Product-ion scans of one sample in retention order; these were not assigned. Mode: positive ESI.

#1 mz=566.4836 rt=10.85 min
264.2695; 100 | 265.2723; 22 | 282.2816; 12 | 252.2703; 11 | 566.4814; 5 | 546.4241; 5 | 214.0390; 5 | 202.0377; 4 | 520.5085; 3 | 266.2781; 3 |
392.2499; 3 | 200.0207; 3 | 283.2825; 3 | 226.0755; 3 | 184.0254; 3 | 204.0346; 3 | 216.0499; 2 | 196.0267; 2 | 198.0430; 2 | 236.2382; 2 |
240.0855; 2 | 212.0566; 2 | 228.0556; 2 | 338.1981; 2 | 256.2604; 2 | 548.4186; 2 | 195.0673; 2 | 256.1017; 2 | 188.0170; 2 | 547.4260; 1 |
557.4761; 1 | 253.2678; 1 | 339.2059; 1 | 210.0374; 1 | 262.2583; 1 | 336.1782; 1

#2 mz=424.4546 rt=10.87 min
424.4526; 100 | 180.9901; 16 | 200.2007; 8 | 152.9954; 8 | 162.9796; 6 | 228.2324; 3 | 256.2636; 3 | 198.9993; 3 | 201.2071; 2 | 284.2972; 1 |
384.3666; 1 | 88.0742; 1 | 134.9845; 1 | 172.1694; 1 | 181.9929; 1 | 176.1478; 1 | 242.2836; 1 | 163.9863; 1 | 257.2694; 1 | 85.1000; 1 |
237.0470; 1

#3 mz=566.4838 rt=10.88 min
264.2696; 100 | 262.2535; 58 | 265.2726; 21 | 282.2801; 16 | 280.2639; 10 | 252.2690; 10 | 263.2569; 10 | 250.2540; 6 | 546.5280; 5 | 283.2807; 3 |
281.2681; 2 | 228.0529; 2 | 547.5362; 2 | 253.2707; 2 | 566.4766; 2 | 251.2626; 2 | 266.2751; 2 | 528.5173; 2 | 236.2421; 2 | 202.0380; 2 |
135.1160; 1 | 214.0332; 1 | 212.0570; 1 | 284.2956; 1 | 216.0320; 1 | 516.5195; 1 | 198.0399; 1 | 200.0208; 1 | 392.2437; 1

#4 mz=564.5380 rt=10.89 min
262.2535; 100 | 264.2695; 90 | 263.2572; 21 | 280.2642; 19 | 265.2730; 18 | 282.2797; 16 | 250.2525; 12 | 546.5268; 10 | 252.2700; 9 | 547.5311; 4 |
281.2672; 4 | 283.2850; 3 | 528.5144; 3 | 251.2562; 2 | 529.5176; 2 | 284.2947; 2 | 253.2717; 2 | 266.2787; 2 | 123.1162; 1 | 95.0849; 1 |
236.2357; 1

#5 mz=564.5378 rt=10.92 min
262.2533; 100 | 264.2691; 53 | 263.2574; 20 | 280.2646; 17 | 265.2726; 12 | 250.2527; 10 | 282.2811; 8 | 546.5280; 6 | 252.2692; 5 | 281.2663; 4 |
547.5301; 2 | 251.2551; 2 | 283.2823; 2 | 528.5174; 2 | 284.2932; 2 | 253.2738; 1 | 529.5200; 1 | 82.0647; 1

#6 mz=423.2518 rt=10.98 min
180.9903; 100 | 152.9953; 33 | 162.9796; 28 | 199.0008; 17 | 134.9843; 9 | 237.0506; 6 | 181.9915; 4

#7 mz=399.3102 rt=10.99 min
399.3096; 100 | 396.4253; 24 | 397.4236; 14 | 115.9643; 8 | 397.3849; 5 | 133.9742; 4

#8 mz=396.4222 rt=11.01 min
396.4212; 100 | 147.1178; 7 | 161.1331; 4 | 107.0864; 3 | 145.1023; 3 | 111.1164; 2 | 88.0777; 2 | 159.1197; 2

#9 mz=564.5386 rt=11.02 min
262.2541; 100 | 264.2696; 65 | 265.2729; 18 | 280.2642; 14 | 282.2787; 12 | 263.2539; 8 | 281.2677; 8 | 252.2675; 6 | 546.5174; 5 | 109.1015; 5 |
262.2022; 4 | 283.2847; 4 | 250.2504; 4

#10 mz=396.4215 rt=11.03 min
396.4219; 100 | 135.1174; 6 | 147.1180; 6 | 88.0767; 5 | 145.1027; 5 | 102.0927; 5 | 161.1338; 4 | 133.1027; 3 | 175.1484; 3 | 109.0997; 3 |
123.1155; 2 | 105.0681; 2

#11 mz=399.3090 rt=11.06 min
399.3101; 100 | 396.4216; 35 | 397.4245; 16 | 397.2916; 7 | 115.9626; 6 | 163.0747; 4 | 133.9733; 4

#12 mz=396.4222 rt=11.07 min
396.4211; 100

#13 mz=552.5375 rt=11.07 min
278.2854; 100 | 264.2688; 27 | 279.2867; 23 | 296.2959; 20 | 266.2848; 11 | 282.2805; 6 | 534.5310; 6 | 265.2737; 6 | 297.2990; 6 | 252.2699; 4 |
550.6366; 3 | 267.2868; 2 | 135.1164; 2

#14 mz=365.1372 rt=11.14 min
365.1365; 100 | 243.0998; 9

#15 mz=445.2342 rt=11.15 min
443.3352; 100 | 445.2335; 21 | 179.0701; 9 | 389.1726; 9 | 315.0932; 6 | 259.0331; 4 | 288.1066; 4 | 316.1085; 3

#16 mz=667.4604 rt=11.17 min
667.4592; 100 | 409.2693; 12 | 621.4182; 9 | 380.2463; 9 | 232.1141; 9 | 505.3362; 8 | 447.2961; 8 | 203.0909; 8 | 117.0911; 7 | 563.3765; 7 |
438.2925; 7 | 174.0732; 6 | 175.1329; 6 | 389.2538; 6 | 496.3339; 5 | 525.3585; 5 | 233.1718; 5 | 655.3578; 4 | 115.0753; 4 | 467.3110; 4 |
554.3743; 4 | 204.0919; 4 | 438.7918; 4 | 290.1565; 4 | 371.2412; 4 | 157.1228; 4 | 331.2103; 4 | 273.1941; 3 | 622.4215; 3 | 583.8988; 3 |
262.1358; 3 | 313.2016; 3 | 390.2586; 3 | 87.0462; 3 | 481.2277; 3 | 186.1247; 3

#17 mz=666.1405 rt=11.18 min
409.2662; 100 | 505.3410; 83 | 174.0729; 79 | 447.2929; 77 | 438.2924; 74 | 117.0912; 73 | 389.2530; 73 | 232.1147; 65 | 175.1304; 62 | 380.2508; 59 |
99.0820; 58 | 621.4185; 56 | 261.1337; 51 | 203.0946; 51 | 429.2833; 48 | 313.2006; 46 | 351.2261; 45 | 155.0780; 44 | 525.3530; 44 | 249.0666; 42 |
496.3301; 40 | 233.1184; 40 | 506.3413; 39 | 563.3777; 38 | 438.7894; 38 | 87.0451; 37 | 371.2385; 36 | 204.0930; 30 | 365.1500; 30 | 663.4747; 30 |
157.1033; 29 | 273.1855; 29 | 331.2091; 28 | 115.0737; 27 | 233.1745; 27 | 390.2599; 27

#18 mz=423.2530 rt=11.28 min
180.9901; 100 | 152.9955; 45 | 162.9796; 27 | 199.0006; 11 | 159.1158; 10 | 134.9827; 9 | 237.0527; 5

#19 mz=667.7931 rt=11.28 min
667.7925; 100 | 447.2952; 11 | 232.1154; 10 | 203.0930; 9 | 563.3771; 9 | 621.4216; 8 | 389.2515; 8 | 117.0907; 7 | 249.0627; 6 | 175.1301; 6 |
115.0750; 6 | 505.3324; 6 | 313.1981; 6 | 99.0811; 5 | 496.3307; 5 | 174.0735; 5 | 409.2688; 5 | 365.1486; 5 | 175.0693; 4 | 261.1354; 4 |
496.8377; 4 | 155.0774; 4 | 467.3102; 4 | 233.1132; 4 | 247.0529; 4 | 290.1552; 4 | 307.1072; 3 | 328.1802; 3 | 380.2415; 3 | 438.7919; 3 |
525.3464; 3 | 655.3535; 3 | 251.0599; 3 | 448.2975; 3 | 157.1034; 3 | 351.2310; 3

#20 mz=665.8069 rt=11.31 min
495.2692; 100 | 551.3306; 90 | 447.2936; 67 | 505.3347; 62 | 607.3895; 57 | 232.1155; 57 | 552.3347; 54 | 409.2705; 50 | 663.4631; 46 | 203.0949; 41 |
389.2497; 40 | 621.4291; 40 | 439.2047; 37 | 608.3929; 36 | 496.2726; 36 | 313.1989; 31 | 409.7737; 31 | 261.1358; 30 | 563.3776; 27 | 175.1336; 26 |
467.8159; 25 | 496.3330; 25 | 233.1134; 25 | 496.8349; 25 | 174.0719; 24 | 157.1067; 23 | 448.3034; 23 | 351.2247; 23 | 438.2845; 22 | 157.1221; 22 |
249.0600; 22 | 597.3119; 22 | 215.1428; 21 | 467.3102; 20 | 554.3858; 18 | 622.4203; 17

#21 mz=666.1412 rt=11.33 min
495.2679; 100 | 551.3260; 57 | 447.2973; 57 | 563.3816; 50 | 505.3345; 48 | 552.3290; 47 | 621.4230; 44 | 389.2535; 44 | 438.2930; 44 | 467.3128; 39 |
496.2696; 38 | 203.0942; 37 | 663.4604; 37 | 232.1115; 35 | 607.3976; 35 | 439.2041; 30 | 380.2443; 30 | 174.0722; 30 | 409.2711; 27 | 249.0621; 24 |
117.0923; 24 | 467.8069; 23 | 525.8553; 20 | 157.1034; 19 | 261.1364; 19 | 496.8507; 19 | 554.3647; 19 | 622.4258; 18 | 175.1354; 18 | 496.3273; 17 |
506.3462; 17 | 409.7690; 16 | 155.0760; 16 | 313.1945; 16 | 545.3619; 15 | 176.0697; 15

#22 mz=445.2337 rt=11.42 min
443.3355; 100 | 445.2315; 27 | 315.0972; 11 | 179.0659; 9 | 259.0371; 7 | 389.1696; 7 | 333.1044; 7 | 443.2672; 6 | 287.0999; 4

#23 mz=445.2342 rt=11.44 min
443.3347; 100 | 445.2343; 32 | 389.1688; 11 | 333.1002; 8 | 179.0640; 8 | 315.0989; 8 | 259.0355; 6 | 390.1723; 5 | 443.2388; 4

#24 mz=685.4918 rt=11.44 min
389.2541; 100 | 563.3778; 89 | 117.0914; 89 | 505.3413; 88 | 447.2916; 82 | 467.3114; 77 | 621.4161; 77 | 438.2888; 75 | 679.4744; 64 | 409.2698; 61 |
371.2334; 59 | 175.1319; 51 | 203.0934; 50 | 351.2281; 47 | 273.1862; 45 | 380.2448; 44 | 496.3290; 41 | 261.1324; 41 | 186.1238; 38 | 157.1011; 37 |
554.3725; 34 | 555.3829; 33 | 232.1150; 32 | 467.8102; 32 | 233.1757; 31 | 331.2071; 28 | 380.7445; 28 | 526.3578; 28 | 387.2271; 27 | 553.8737; 27 |
622.4271; 27 | 313.2021; 26 | 496.8275; 26 | 539.2756; 26

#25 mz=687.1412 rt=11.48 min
687.1404; 100 | 505.3349; 9 | 621.4232; 9 | 447.2916; 9 | 438.2894; 7 | 409.2700; 7 | 679.4648; 6 | 467.3104; 6 | 563.3819; 6 | 313.1998; 6 |
496.3317; 6 | 389.2507; 4 | 175.1329; 4 | 117.0920; 4 | 174.0718; 4 | 680.4666; 4 | 438.7937; 4 | 351.2274; 4 | 622.4172; 3 | 87.0438; 3 |
380.2457; 3 | 496.8324; 3 | 307.1049; 3 | 331.2115; 3 | 155.0800; 3 | 525.3506; 3 | 186.1258; 3 | 371.2401; 3 | 99.0816; 3 | 554.8695; 3 |
261.1325; 3 | 351.7252; 3 | 232.1159; 3 | 497.3369; 3 | 467.8136; 3 | 157.1029; 2

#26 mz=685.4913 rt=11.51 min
447.2928; 100 | 467.3123; 67 | 232.1137; 60 | 563.3817; 59 | 679.4625; 59 | 505.3362; 57 | 438.2893; 54 | 621.4176; 51 | 496.8320; 49 | 389.2484; 47 |
409.2613; 40 | 680.4675; 38 | 380.2457; 38 | 117.0925; 38 | 525.3483; 35 | 233.1753; 33 | 175.1321; 33 | 157.1037; 32 | 438.7946; 31 | 467.8130; 31 |
622.4180; 30 | 174.0735; 29 | 203.0918; 29 | 554.3724; 29 | 313.2001; 29 | 380.7438; 28 | 496.3307; 27 | 525.8540; 26 | 154.0574; 24 | 186.1215; 23 |
371.2501; 23 | 261.1344; 22 | 583.4001; 22 | 331.2152; 22 | 448.2960; 21 | 429.2830; 21

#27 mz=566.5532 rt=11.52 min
264.2689; 100 | 236.2379; 29 | 282.2794; 21 | 265.2724; 19 | 252.2695; 11 | 254.2475; 6 | 548.5443; 6 | 283.2810; 3 | 224.2381; 3 | 237.2436; 3 |
253.2705; 3 | 284.2927; 2 | 530.5309; 2 | 266.2773; 2 | 549.5464; 2 | 255.2534; 2 | 238.2464; 1 | 250.2494; 1

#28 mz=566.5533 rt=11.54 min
264.2690; 100 | 236.2376; 35 | 265.2723; 23 | 282.2799; 15 | 252.2691; 13 | 254.2470; 6 | 548.5403; 6 | 224.2374; 5 | 237.2419; 5 | 549.5465; 4 |
283.2809; 3 | 284.2932; 2 | 530.5375; 2 | 253.2729; 2 | 266.2734; 2 | 95.0841; 1 | 518.5339; 1

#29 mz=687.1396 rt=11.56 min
687.1393; 100 | 679.4590; 9 | 447.2904; 8 | 563.3807; 8 | 389.2513; 7 | 621.4232; 7 | 505.3386; 7 | 438.2885; 7 | 117.0927; 6 | 409.2691; 6 |
380.2445; 5 | 496.3388; 5 | 680.4638; 4 | 174.0732; 4 | 467.3058; 4 | 186.1264; 4 | 203.0947; 4 | 554.3754; 3 | 157.1235; 3 | 438.7914; 3 |
233.1075; 3 | 313.1964; 3 | 496.8338; 3 | 525.3500; 3 | 448.3021; 3 | 351.2346; 3 | 99.0817; 3 | 381.2526; 3 | 506.3395; 3 | 232.1160; 2 |
233.1717; 2 | 244.1682; 2 | 467.8119; 2 | 429.2858; 2 | 157.1041; 2 | 249.0627; 2

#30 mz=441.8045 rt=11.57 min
389.1718; 100 | 315.0962; 68 | 115.9645; 65 | 133.9700; 52

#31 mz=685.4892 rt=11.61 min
447.2988; 100 | 679.4544; 92 | 467.3064; 90 | 621.4119; 85 | 409.2756; 83 | 117.0902; 78 | 563.3853; 78 | 505.3349; 72 | 175.1336; 66 | 496.3292; 63 |
232.1105; 63 | 389.2510; 63 | 290.1559; 60 | 438.2885; 57 | 203.0926; 55 | 261.1317; 55 | 115.0755; 54 | 155.0784; 49 | 622.4146; 49 | 351.2276; 47 |
525.8474; 41 | 186.1248; 41 | 313.1981; 41 | 680.4758; 41 | 448.2900; 40 | 215.1460; 39 | 409.7696; 37 | 331.2108; 36 | 554.3781; 36 | 516.3415; 36 |
467.8130; 34 | 597.3121; 33 | 342.2242; 33 | 233.1055; 32 | 525.3539; 32 | 157.1177; 30

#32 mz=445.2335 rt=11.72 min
443.3357; 100 | 445.2350; 27 | 389.1718; 18 | 315.0953; 11 | 443.2885; 9 | 333.1041; 8 | 179.0659; 7 | 259.0365; 5 | 345.1723; 4 | 197.0795; 4

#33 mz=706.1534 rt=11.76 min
706.1528; 100 | 365.1367; 34 | 505.3404; 10 | 175.1333; 9 | 366.1448; 9 | 409.2690; 9 | 447.2951; 8 | 438.2898; 7 | 467.3046; 6 | 496.3363; 6 |
563.3834; 6 | 679.4636; 6 | 554.3691; 5 | 621.4277; 5 | 186.1234; 5 | 680.4666; 5 | 117.0892; 5 | 409.7690; 4 | 389.2505; 4 | 467.8123; 4 |
233.1769; 4 | 525.3586; 4 | 232.1115; 4 | 313.2050; 4 | 496.8266; 3 | 157.1192; 3 | 99.0831; 3 | 371.2357; 3 | 380.7493; 3 | 351.2262; 3 |
506.3385; 2 | 448.2952; 2

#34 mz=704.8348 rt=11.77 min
365.1367; 100 | 117.0906; 30 | 447.2892; 28 | 621.4227; 25 | 679.4555; 25 | 496.3281; 25 | 389.2527; 22 | 467.3098; 20 | 409.2679; 18 | 438.2881; 17 |
438.7933; 17 | 313.1985; 16 | 380.2452; 14 | 351.2250; 14 | 380.7520; 13 | 525.3576; 12 | 366.1374; 11 | 186.1264; 11 | 612.4218; 10 | 166.1311; 10 |
409.7673; 9 | 175.1319; 9 | 233.1743; 9 | 291.2199; 9 | 506.3353; 9 | 322.2091; 9 | 331.2104; 9 | 467.8081; 8 | 563.3808; 8 | 505.3315; 8 |
400.2586; 7 | 365.0940; 7

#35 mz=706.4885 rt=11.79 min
706.4883; 100 | 365.1374; 26 | 621.4225; 9 | 409.2698; 8 | 438.2894; 7 | 447.2978; 6 | 467.3111; 6 | 505.3371; 6 | 496.3335; 6 | 679.4599; 6 |
389.2519; 5 | 331.2066; 5 | 525.3475; 5 | 380.2429; 5 | 496.8310; 5 | 563.3833; 4 | 467.8155; 4 | 175.1316; 4 | 366.1414; 4 | 117.0926; 4 |
438.7928; 3 | 233.1752; 3 | 554.3752; 3 | 342.2243; 3 | 583.4043; 3 | 622.4267; 3 | 313.1981; 3 | 429.2834; 3 | 680.4597; 3 | 390.2548; 2 |
186.1245; 2 | 249.0673; 2 | 409.7678; 2 | 525.8589; 2 | 506.3445; 2 | 612.4171; 2

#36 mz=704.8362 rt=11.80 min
365.1357; 100 | 467.3118; 35 | 447.2940; 30 | 496.3311; 29 | 563.3762; 29 | 409.2670; 27 | 525.3547; 26 | 351.2300; 25 | 621.4159; 25 | 505.3391; 25 |
389.2552; 24 | 438.2920; 23 | 438.7888; 19 | 117.0919; 18 | 366.1361; 18 | 679.4696; 18 | 380.7472; 16 | 583.3928; 16 | 380.2433; 15 | 186.1232; 14 |
157.1046; 13 | 175.1299; 12 | 448.2946; 11 | 467.8090; 11 | 273.1834; 10 | 371.2394; 10 | 400.2609; 9 | 365.0793; 9 | 174.0729; 9 | 409.7681; 8 |
215.1436; 8 | 622.4246; 8 | 261.1360; 8 | 497.3383; 7 | 496.8277; 7 | 554.3777; 7

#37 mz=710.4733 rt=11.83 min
706.8215; 100 | 707.1577; 69 | 365.1364; 35 | 707.4933; 31 | 706.4829; 11 | 707.8196; 8 | 366.1381; 7 | 423.1933; 6 | 367.1408; 6 | 232.1153; 5 |
307.1106; 5 | 175.0684; 4 | 249.0599; 4 | 563.3939; 4 | 564.3881; 3 | 679.4595; 3 | 621.4193; 3 | 597.3243; 3 | 706.1479; 3 | 157.1286; 3 |
481.2340; 3

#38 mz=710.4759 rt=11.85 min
706.8253; 100 | 707.1589; 69 | 365.1383; 34 | 707.4922; 34 | 706.4882; 23 | 366.1406; 13 | 707.8271; 9 | 203.0901; 6 | 447.2965; 4 | 261.1382; 4 |
708.1605; 4 | 706.7144; 4 | 481.2409; 4 | 621.4227; 3 | 251.0588; 3 | 233.1139; 3 | 707.0470; 3 | 307.1018; 3 | 249.0654; 3 | 597.3154; 3 |
209.0354; 3 | 423.1921; 3 | 679.4592; 2 | 708.4924; 2 | 247.0474; 2

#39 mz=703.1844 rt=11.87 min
409.2694; 100 | 496.3332; 89 | 438.2900; 87 | 563.3796; 83 | 365.1378; 79 | 679.4606; 69 | 505.3358; 67 | 621.4146; 61 | 117.0922; 61 | 447.2897; 60 |
389.2522; 56 | 525.3500; 56 | 467.3099; 50 | 380.2466; 50 | 157.1020; 46 | 313.1971; 46 | 409.7732; 46 | 351.2253; 41 | 467.8144; 38 | 438.7879; 37 |
175.1316; 34 | 680.4840; 32 | 583.3904; 29 | 331.2051; 28 | 439.2961; 28 | 525.8549; 28 | 233.1767; 27 | 554.3740; 27 | 496.8300; 26 | 390.2536; 23 |
99.0815; 20 | 622.4236; 20 | 380.7492; 19 | 564.3832; 19 | 448.3000; 19 | 186.1262; 18

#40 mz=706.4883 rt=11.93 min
706.4877; 100 | 365.1364; 14 | 438.2876; 6 | 409.2673; 6 | 389.2520; 6 | 679.4593; 5 | 467.3097; 5 | 447.2954; 5 | 496.3332; 5 | 525.3547; 5 |
505.3341; 5 | 621.4177; 4 | 563.3787; 3 | 380.2469; 3 | 157.1201; 3 | 117.0907; 3 | 525.8540; 3 | 313.1964; 3 | 175.1324; 3 | 554.3701; 2 |
438.7902; 2 | 371.2431; 2 | 366.1428; 2 | 380.7517; 2 | 496.8330; 2 | 186.1234; 2 | 409.7689; 2 | 157.1045; 2 | 351.7267; 2 | 351.2241; 2 |
680.4604; 2 | 564.3798; 2 | 322.2022; 2 | 429.2841; 2 | 583.3908; 2 | 331.2164; 1

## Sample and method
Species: Homo sapiens
Acquired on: maXis
Preparation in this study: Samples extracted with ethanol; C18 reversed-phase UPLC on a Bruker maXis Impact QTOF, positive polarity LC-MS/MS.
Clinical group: healthy late preterm infant
Method: C18 RP-UPLC maXis Impact positive mode
Material: feces
Accession: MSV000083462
